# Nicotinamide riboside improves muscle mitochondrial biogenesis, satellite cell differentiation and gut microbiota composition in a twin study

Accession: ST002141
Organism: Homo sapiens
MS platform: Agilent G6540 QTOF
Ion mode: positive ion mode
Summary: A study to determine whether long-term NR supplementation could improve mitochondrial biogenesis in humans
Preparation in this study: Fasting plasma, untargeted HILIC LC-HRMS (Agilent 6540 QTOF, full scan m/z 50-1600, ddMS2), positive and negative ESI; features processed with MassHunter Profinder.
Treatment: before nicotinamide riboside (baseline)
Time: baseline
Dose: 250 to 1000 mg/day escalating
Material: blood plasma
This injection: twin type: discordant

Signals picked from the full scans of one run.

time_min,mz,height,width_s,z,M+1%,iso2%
0.08,437.377,5.3e2,4,-,-,-
0.09,242.221,7.9e2,2,-,-,-
0.10,141.102,4.3e2,11,-,-,-
0.10,563.464,4.0e2,5,-,-,-
0.12,290.103,3.8e2,9,-,-,-
0.12,267.174,3.7e2,10,-,-,-
0.13,272.234,9.8e2,2,-,-,-
0.13,185.163,5.0e2,11,-,-,-
0.13,508.544,4.9e2,6,-,-,-
0.13,422.352,4.2e2,4,-,-,-
0.13,115.087,3.9e2,17,-,-,-
0.14,213.145,1.1e3,6,-,-,-
0.14,311.184,5.2e2,7,-,-,-
0.14,167.154,3.9e2,8,-,-,-
0.15,484.408,5.5e2,16,-,-,-
0.16,316.319,9.1e2,7,-,-,-
0.16,352.325,5.7e2,5,-,-,-
0.16,238.187,5.4e2,5,-,-,-
0.17,169.086,5.1e2,5,-,-,-
0.18,198.159,5.0e2,4,-,-,-
0.18,186.123,4.9e2,7,-,-,-
0.18,601.466,4.8e2,7,-,-,-
0.18,152.101,4.7e2,2,-,-,-
0.18,126.066,4.3e2,9,-,-,-
0.18,426.367,4.2e2,6,-,-,-
0.19,365.342,5.6e2,7,-,-,-
0.19,119.088,4.1e2,6,-,-,-
0.19,209.203,3.9e2,5,-,-,-
0.20,356.076,4.4e2,10,-,-,-
0.20,572.470,3.8e2,4,-,-,-
0.21,199.131,1.6e3,11,-,-,-
0.21,213.142,6.7e2,10,-,-,-
0.21,111.056,6.4e2,5,-,-,-
0.21,181.169,6.2e2,10,-,-,-
0.21,382.379,5.6e2,18,-,-,-
0.21,155.118,5.5e2,12,-,-,-
0.21,311.189,4.1e2,4,-,-,-
0.21,133.103,4.1e2,9,-,-,-
0.21,430.358,4.0e2,5,-,-,-
0.22,364.307,6.0e2,8,-,-,-
0.22,170.124,4.2e2,4,-,-,-
0.23,224.133,6.3e2,6,-,-,-
0.23,325.205,5.2e2,9,-,-,-
0.23,164.143,4.9e2,4,-,-,-
0.23,300.229,3.8e2,8,-,-,-
0.23,340.284,3.8e2,5,-,-,-
0.23,396.330,3.7e2,9,-,-,-
0.24,251.158,5.1e2,7,-,-,-
0.24,542.422,4.3e2,10,-,-,-
0.25,285.299,1.1e3,15,-,-,-
0.26,365.346,6.8e2,12,-,-,-
0.26,74.096,4.5e2,20,-,-,-
0.27,340.350,1.2e3,12,-,-,-
0.27,114.092,1.1e3,13,-,-,-
0.27,243.207,8.5e2,11,-,-,-
0.27,245.195,6.5e2,11,-,-,-
0.27,344.228,6.0e2,10,-,-,-
0.27,392.286,5.8e2,14,-,-,-
0.28,256.174,4.6e2,15,-,-,-
0.28,112.040,4.3e2,10,-,-,-
0.28,393.318,4.0e2,4,-,-,-
0.28,138.101,3.9e2,9,-,-,-
0.28,407.337,3.9e2,9,-,-,-
0.29,209.165,6.1e2,4,-,-,-
0.29,182.136,5.1e2,8,-,-,-
0.29,230.176,5.1e2,10,-,-,-
0.29,255.204,4.6e2,7,-,-,-
0.29,251.186,4.6e2,6,-,-,-
0.30,227.172,1.6e3,20,-,-,-
0.30,123.056,3.9e2,8,-,-,-
0.31,528.438,6.0e2,4,-,-,-
0.31,168.121,5.9e2,8,-,-,-
0.31,131.162,5.8e2,7,-,-,-
0.31,169.132,5.1e2,4,-,-,-
0.31,142.122,4.9e2,20,-,-,-
0.32,251.153,6.6e2,10,-,-,-
0.32,79.989,5.1e2,10,-,-,-
0.32,392.345,4.6e2,10,-,-,-
0.32,153.101,3.8e2,8,-,-,-
0.33,336.319,1.6e3,5,-,-,-
0.33,181.170,4.4e2,6,-,-,-
0.33,198.184,3.7e2,6,-,-,-
0.34,156.138,5.1e2,19,-,-,-
0.34,224.127,4.6e2,4,-,-,-
0.34,227.211,3.9e2,9,-,-,-
0.35,242.222,7.3e2,17,-,-,-
0.35,137.071,5.7e2,15,-,-,-
0.35,325.204,4.6e2,4,-,-,-
0.35,466.370,4.3e2,6,-,-,-
0.35,89.060,4.2e2,14,-,-,-
0.35,72.044,4.0e2,6,-,-,-
0.37,111.055,7.6e2,2,-,-,-
0.37,283.175,5.6e2,4,-,-,-
0.37,566.569,4.5e2,11,-,-,-
0.37,164.144,3.8e2,3,-,-,-
0.38,272.232,7.1e2,12,-,-,-
0.39,155.118,6.1e2,4,-,-,-
0.39,244.262,5.0e2,15,-,-,-
0.39,410.352,4.6e2,7,-,-,-
0.39,200.164,4.2e2,6,-,-,-
